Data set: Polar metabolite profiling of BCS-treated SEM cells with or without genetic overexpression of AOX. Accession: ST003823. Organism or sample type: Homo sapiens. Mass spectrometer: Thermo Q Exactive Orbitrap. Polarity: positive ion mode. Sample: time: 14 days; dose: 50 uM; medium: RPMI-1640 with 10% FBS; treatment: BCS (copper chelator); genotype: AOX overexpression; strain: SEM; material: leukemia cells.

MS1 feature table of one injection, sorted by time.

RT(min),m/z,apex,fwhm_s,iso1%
2.03,315.225,3.1e5,12,-
2.03,464.280,2.8e5,7,-
2.03,517.328,2.7e5,9,-
2.03,200.164,2.7e5,15,-
2.03,300.226,2.2e5,6,-
2.03,197.153,1.8e5,10,-
2.03,546.354,1.6e5,6,-
2.03,271.201,1.4e5,10,-
2.03,179.142,1.3e5,10,-
2.03,164.143,1.2e5,24,-
2.05,393.157,5.2e5,6,-
2.05,91.054,4.6e5,6,-
2.05,114.037,3.9e5,9,-
2.05,312.237,3.4e5,12,-
2.05,397.303,2.8e5,7,-
2.05,234.133,2.4e5,9,-
2.05,480.342,2.2e5,7,-
2.05,321.017,2.2e5,10,-
2.05,153.090,2.2e5,10,-
2.05,544.338,2.1e5,9,-
2.05,285.216,2.0e5,6,-
2.05,169.085,1.9e5,12,-
2.05,285.093,1.8e5,12,-
2.05,139.075,1.7e5,12,-
2.05,119.085,1.1e5,10,-
2.08,352.130,6.0e5,7,-
2.08,233.077,2.8e5,6,-
2.08,373.059,2.6e5,6,-
2.08,288.216,2.3e5,9,-
2.08,137.096,1.9e5,19,-
2.08,312.113,1.8e5,18,-
2.08,179.106,1.6e5,24,-
2.08,297.216,1.4e5,6,-
2.08,510.389,1.3e5,6,-
2.08,510.353,1.3e5,6,-
2.10,281.195,5.4e5,7,-
2.10,240.195,5.3e5,9,-
2.10,258.205,4.3e5,10,-
2.10,252.059,3.6e5,7,-
2.10,220.132,2.4e5,7,-
